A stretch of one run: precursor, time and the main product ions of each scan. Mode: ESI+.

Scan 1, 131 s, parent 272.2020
**dominant [over 50%]** 272.2045
**major [15 to 50%]** 270.1881
**minor [4 to 15%]** 159.0689	172.0774
**trace [up to 4%]** 160.0729	173.0819	184.0769	185.0832	186.0910

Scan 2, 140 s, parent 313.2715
**dominant [over 50%]** 159.0689	296.2036
**major [15 to 50%]** 172.0800	175.0649

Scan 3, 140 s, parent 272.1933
**dominant [over 50%]** 270.1856
**major [15 to 50%]** 159.0675	172.0748	184.0780	270.3187
**minor [4 to 15%]** 160.0749	175.0656	185.0820	188.0690

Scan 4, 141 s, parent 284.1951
**dominant [over 50%]** 175.0631
**major [15 to 50%]** 159.0663	184.0782	186.0598	188.0710	200.0714
**minor [4 to 15%]** 172.0732	176.0674	185.0774

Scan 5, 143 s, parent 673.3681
**dominant [over 50%]** 673.3752
**major [15 to 50%]** 315.1067	381.2611
**minor [4 to 15%]** 382.2629	503.2451	527.3165
**trace [up to 4%]** 316.1132	333.1117	357.1846	504.2514	528.3275	671.3599

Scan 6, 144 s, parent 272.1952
**dominant [over 50%]** 270.1875
**major [15 to 50%]** 159.0680	160.0750	172.0757	270.3160
**minor [4 to 15%]** 175.0663	185.0824

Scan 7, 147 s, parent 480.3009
**dominant [over 50%]** 339.2889
**minor [4 to 15%]** 308.2951	340.2924
**trace [up to 4%]** 341.2986

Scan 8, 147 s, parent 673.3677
**dominant [over 50%]** 673.3740
**major [15 to 50%]** 315.1047	381.2600
**minor [4 to 15%]** 382.2652	503.2430	504.2430	527.3160	528.3258
**trace [up to 4%]** 211.1343	316.1089	333.1203	357.1884	670.4111

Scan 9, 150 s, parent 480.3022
**dominant [over 50%]** 339.2897
**major [15 to 50%]** 340.2945
**minor [4 to 15%]** 308.2977	309.2942

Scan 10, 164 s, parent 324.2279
**dominant [over 50%]** 324.2316
**minor [4 to 15%]** 184.0764	185.0809	198.0920

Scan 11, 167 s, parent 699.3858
**dominant [over 50%]** 699.3937
**major [15 to 50%]** 315.1024	407.2780	553.3287
**minor [4 to 15%]** 408.2787	503.2470	561.4872	563.4954

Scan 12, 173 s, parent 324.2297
**dominant [over 50%]** 324.2332
**minor [4 to 15%]** 172.0771	184.0756	185.0847	198.0930
**trace [up to 4%]** 159.0682	186.0918	199.0938

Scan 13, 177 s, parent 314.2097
**dominant [over 50%]** 170.0969	171.0973	175.0662	268.2116	312.2066
**major [15 to 50%]** 168.0774	188.0708

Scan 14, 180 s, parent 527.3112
**dominant [over 50%]** 527.3165
**major [15 to 50%]** 357.1880	381.2580
**minor [4 to 15%]** 211.1335	382.2653
**trace [up to 4%]** 358.1927

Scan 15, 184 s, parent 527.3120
**dominant [over 50%]** 527.3181
**major [15 to 50%]** 357.1856	381.2602
**minor [4 to 15%]** 211.1306	358.1907	382.2630

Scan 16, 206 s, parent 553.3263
**dominant [over 50%]** 553.3339
**major [15 to 50%]** 357.1877	407.2747
**minor [4 to 15%]** 211.1314	358.1937	408.2779

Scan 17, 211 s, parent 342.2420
**dominant [over 50%]** 342.2421
**minor [4 to 15%]** 175.0646	188.0673	340.2567

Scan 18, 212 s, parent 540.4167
**dominant [over 50%]** 340.3209
**major [15 to 50%]** 283.2635	341.3249	540.4200
**minor [4 to 15%]** 366.3416

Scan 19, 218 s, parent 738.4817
**dominant [over 50%]** 381.2606
**major [15 to 50%]** 382.2628	467.3725
**minor [4 to 15%]** 376.2390	377.2460	483.3636	563.5009	564.5056
**trace [up to 4%]** 313.2659	468.3665	577.5117

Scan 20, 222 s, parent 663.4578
**dominant [over 50%]** 663.4633
**major [15 to 50%]** 523.4504
**minor [4 to 15%]** 521.4475	524.4530	525.4173

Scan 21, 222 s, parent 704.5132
**dominant [over 50%]** 563.5010	564.5010
**major [15 to 50%]** 561.4824
**minor [4 to 15%]** 163.1481	294.2826	313.2730	325.2653	562.4883	565.5030

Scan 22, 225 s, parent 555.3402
**dominant [over 50%]** 555.3484
**major [15 to 50%]** 357.1852	409.2929
**minor [4 to 15%]** 385.2137	410.2868
**trace [up to 4%]** 211.1328	386.2120

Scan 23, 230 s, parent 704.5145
**dominant [over 50%]** 563.5034
**major [15 to 50%]** 561.4846	564.5060
**minor [4 to 15%]** 355.2818	562.4918	565.5010
**trace [up to 4%]** 354.2743

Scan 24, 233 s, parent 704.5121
**dominant [over 50%]** 563.5023
**major [15 to 50%]** 561.4863	564.5034
**minor [4 to 15%]** 294.2834	355.2822	562.4860	565.5073
**trace [up to 4%]** 354.2738

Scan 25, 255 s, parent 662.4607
**dominant [over 50%]** 521.4529	523.4665
**major [15 to 50%]** 522.4563	524.4682	525.4103
**minor [4 to 15%]** 293.1729	526.4159

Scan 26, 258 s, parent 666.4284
**dominant [over 50%]** 523.4683	525.4127
**major [15 to 50%]** 522.4594	524.4760	526.4161
**minor [4 to 15%]** 231.1599	282.2781	521.4473	527.4222
**trace [up to 4%]** 495.4031

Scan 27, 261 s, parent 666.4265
**dominant [over 50%]** 525.4134
**major [15 to 50%]** 523.4694	526.4164
**minor [4 to 15%]** 282.2796	495.4000	521.4528	522.4595	524.4706	527.4189
**trace [up to 4%]** 231.1590	287.1914	313.2749

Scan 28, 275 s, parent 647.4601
**dominant [over 50%]** 335.2186	647.4689
**minor [4 to 15%]** 336.2191	618.4066

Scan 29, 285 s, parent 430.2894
**dominant [over 50%]** 427.3370
**major [15 to 50%]** 428.3423	430.2883
**minor [4 to 15%]** 318.1730

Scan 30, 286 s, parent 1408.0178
**dominant [over 50%]** 549.4878	577.5170
**major [15 to 50%]** 550.4896	575.5042	576.5055	578.5211	690.5051	716.5216
**minor [4 to 15%]** 547.4722	548.4753	551.4969	563.5001	579.5209	691.5092	717.5292	718.5349	719.5449
**trace [up to 4%]** 552.5031	688.4874	692.5215

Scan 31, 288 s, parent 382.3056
**dominant [over 50%]** 382.3090
**trace [up to 4%]** 172.0733	326.2513

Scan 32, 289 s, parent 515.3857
**dominant [over 50%]** 248.1300	404.2030	456.3084
**major [15 to 50%]** 202.1217	266.1415	267.1447	344.1833	457.3067	515.3855

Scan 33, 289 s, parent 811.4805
**dominant [over 50%]** 326.1767	638.4401
**major [15 to 50%]** 327.1810	344.1835	639.4423
**minor [4 to 15%]** 382.1973	400.2066	640.4438	779.4584
**trace [up to 4%]** 298.1710	345.1909	736.4155	780.4661

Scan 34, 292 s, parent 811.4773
**dominant [over 50%]** 326.1750	638.4413
**major [15 to 50%]** 327.1799	639.4433
**minor [4 to 15%]** 174.0553	298.1788	344.1900	345.1873	382.1962	400.2098	640.4526	779.4603	780.4593
**trace [up to 4%]** 736.4122

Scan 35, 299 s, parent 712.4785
**dominant [over 50%]** 575.5048
**major [15 to 50%]** 576.5083
**minor [4 to 15%]** 164.0102	549.4848	550.4883	571.4675	572.4737	577.5150	669.4461	670.4513
**trace [up to 4%]** 280.2652	413.2129

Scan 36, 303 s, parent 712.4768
**dominant [over 50%]** 575.5009
**major [15 to 50%]** 576.5049
**minor [4 to 15%]** 549.4879	550.4924	571.4661	572.4705	577.5154	669.4420	670.4542	712.4866
**trace [up to 4%]** 280.2649

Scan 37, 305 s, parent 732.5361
**dominant [over 50%]** 573.4851	589.5176
**major [15 to 50%]** 184.0733	574.4876	590.5157
**minor [4 to 15%]** 280.2633	549.4838	563.5062	575.4929	576.5042	591.5235	592.5408	730.4467	732.5385

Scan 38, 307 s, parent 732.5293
**dominant [over 50%]** 573.4863
**major [15 to 50%]** 184.0740	574.4873	575.4921	589.5178	590.5184
**minor [4 to 15%]** 263.2433	563.5042	591.5291	592.5287	730.4540
**trace [up to 4%]** 280.2673	339.2967

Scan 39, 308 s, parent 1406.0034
**dominant [over 50%]** 549.4865	575.5022
**major [15 to 50%]** 550.4890	576.5050	577.5153	690.5053	716.5201
**minor [4 to 15%]** 547.4682	551.4922	578.5201	691.5073	717.5223	718.5326	719.5374
**trace [up to 4%]** 280.2639	548.4728	712.4847

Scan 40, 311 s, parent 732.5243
**dominant [over 50%]** 573.4838
**major [15 to 50%]** 184.0724	574.4855	589.5144	590.5166
**minor [4 to 15%]** 563.4986	575.4924	591.5245	592.5294	730.4432
**trace [up to 4%]** 280.2603	294.2766	339.2904

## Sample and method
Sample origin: Pseudomonas
Acquired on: micrOTOF-Q II
Preparation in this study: Isolates cultured and extracted; LC-MS/MS on a Bruker micrOTOF-Q II.
This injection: method: micrOTOF-Q II LC-MS/MS
Dataset: 262 Pseudomonas Collection
Keywords: Pseudomonas, Natural Prodcuts, Specialized Metabolites
